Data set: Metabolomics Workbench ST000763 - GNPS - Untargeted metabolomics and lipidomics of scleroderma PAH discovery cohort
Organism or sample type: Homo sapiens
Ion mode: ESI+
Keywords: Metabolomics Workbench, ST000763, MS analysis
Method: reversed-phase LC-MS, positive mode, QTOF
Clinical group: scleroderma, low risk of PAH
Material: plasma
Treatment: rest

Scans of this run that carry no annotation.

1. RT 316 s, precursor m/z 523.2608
mz,intensity
523.259,100
159.079,35
159.021,10
215.082,10
131.084,9
107.051,8
253.119,5
145.072,3
117.073,3
144.059,3
131.052,3
141.068,3
131.044,2
133.061,2
91.054,2
147.081,2
77.037,1
129.071,1
95.053,1

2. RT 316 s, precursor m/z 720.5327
mz,intensity
621.348,100
720.532,14

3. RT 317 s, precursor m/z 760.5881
mz,intensity
702.563,100
760.588,39
184.073,26
701.557,8
185.076,4

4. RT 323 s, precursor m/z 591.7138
mz,intensity
591.718,100
100.113,33
101.114,14
533.339,8

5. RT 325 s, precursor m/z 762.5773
mz,intensity
704.524,100
762.575,46
184.073,17

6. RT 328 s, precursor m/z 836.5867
mz,intensity
778.537,100
836.592,29
184.072,14

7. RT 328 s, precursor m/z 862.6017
mz,intensity
804.553,100
862.611,14
184.074,12
602.520,8
777.516,4

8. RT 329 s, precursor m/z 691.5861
mz,intensity
184.073,100
185.076,34
186.077,14
673.554,3

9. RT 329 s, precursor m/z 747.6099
mz,intensity
689.561,100
747.603,69
184.073,46

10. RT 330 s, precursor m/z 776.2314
mz,intensity
776.231,100
371.103,41
355.069,38
593.453,27
429.092,23
717.450,22
445.121,21
281.049,17
341.019,16
503.107,15
617.186,10
741.179,7
297.085,7
184.073,5
266.998,5
223.062,5
730.544,5
725.194,5
746.023,4
717.418,4
749.581,4
526.333,4
571.463,4
752.532,4
741.208,3
755.541,3
149.045,3
716.266,2

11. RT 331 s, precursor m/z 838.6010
mz,intensity
780.552,100
838.607,23
184.073,13
753.525,11

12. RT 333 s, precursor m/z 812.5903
mz,intensity
754.536,100
812.587,25
184.073,14
627.526,5
752.510,4

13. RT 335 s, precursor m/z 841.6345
mz,intensity
754.536,100
184.073,11
783.562,4

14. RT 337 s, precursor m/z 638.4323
mz,intensity
621.311,100
638.433,44
509.187,22
565.249,14
88.113,11
453.123,5
335.180,4
279.111,3

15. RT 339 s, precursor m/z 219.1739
mz,intensity
219.175,100
98.977,66
203.143,38
159.035,22
158.996,14
133.101,7
161.131,7
119.087,6
121.100,5
54.988,5
161.099,4
147.113,4
173.097,4
189.127,4
187.110,3
188.111,3
131.087,2
202.118,2
129.070,2
175.148,2
145.100,2

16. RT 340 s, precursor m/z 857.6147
mz,intensity
184.074,100
758.559,92
580.533,92
756.549,80
579.528,64
813.520,54
578.517,45
757.560,43
185.075,26
840.552,25
632.424,24
577.517,22
74.098,20
476.316,17
631.422,15
799.560,14
778.541,13
852.573,11
756.578,11
839.469,10
802.534,10
797.509,9
603.266,9
794.488,9
186.080,8
532.269,8
578.541,8
672.461,7

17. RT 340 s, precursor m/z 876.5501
mz,intensity
876.550,100
817.476,17
693.490,16
778.537,5
816.471,1
794.501,1
719.449,1
858.513,1
778.567,1
803.508,1
595.473,1
184.071,1
816.509,1

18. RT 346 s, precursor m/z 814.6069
mz,intensity
756.553,100
814.603,17
184.073,13

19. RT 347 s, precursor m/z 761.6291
mz,intensity
703.575,100
184.074,26
761.625,16

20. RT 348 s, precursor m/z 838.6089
mz,intensity
780.555,100
838.605,18
184.073,12

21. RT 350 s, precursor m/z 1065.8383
mz,intensity
703.575,100
725.551,81
1065.844,26
184.076,17
666.496,8
783.577,6
542.494,6
780.559,6
704.575,4
780.537,4

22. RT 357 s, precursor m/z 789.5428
mz,intensity
789.552,100
604.538,44
648.515,17
184.073,6
603.532,6
731.599,4
729.525,3
706.538,2
606.516,2
730.498,2
627.532,2
600.506,1
751.565,1
647.502,1

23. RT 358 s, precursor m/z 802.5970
mz,intensity
743.463,100
619.472,99
744.550,79
219.174,53
184.073,26
220.179,23
785.531,12
597.485,7
603.535,5
146.981,4

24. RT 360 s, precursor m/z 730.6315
mz,intensity
184.073,100
185.076,33
712.581,9
125.000,4
728.259,4

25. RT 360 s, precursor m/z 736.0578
mz,intensity
736.061,100
184.074,45
552.527,29
185.078,20
732.560,17
186.077,15
676.535,14
676.508,12
706.519,8
522.520,7
125.001,7
732.537,6
308.298,6
676.519,4
528.527,4
571.482,2
546.523,2
502.507,2

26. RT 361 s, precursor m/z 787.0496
mz,intensity
787.053,100
184.074,17
729.597,11
623.498,9
550.332,8
708.471,7
757.541,4
478.336,4
186.081,4
475.799,4
645.498,3
470.235,3
770.520,2
757.078,2
86.099,2
478.315,2
744.573,1
623.522,1

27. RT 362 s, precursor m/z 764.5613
mz,intensity
764.551,100
623.502,47
184.073,16
339.288,3

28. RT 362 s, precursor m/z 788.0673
mz,intensity
788.079,100
788.059,97
603.547,75
184.071,69
729.601,38
603.532,28
184.087,26

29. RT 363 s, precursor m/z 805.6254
mz,intensity
805.620,100
184.074,28
746.483,6
782.569,5
622.486,3
787.624,2
600.507,1
804.009,1
732.571,1
745.481,1
645.490,1

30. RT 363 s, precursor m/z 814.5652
mz,intensity
806.570,100
814.563,72
629.540,24
184.073,15
628.538,7
627.539,3
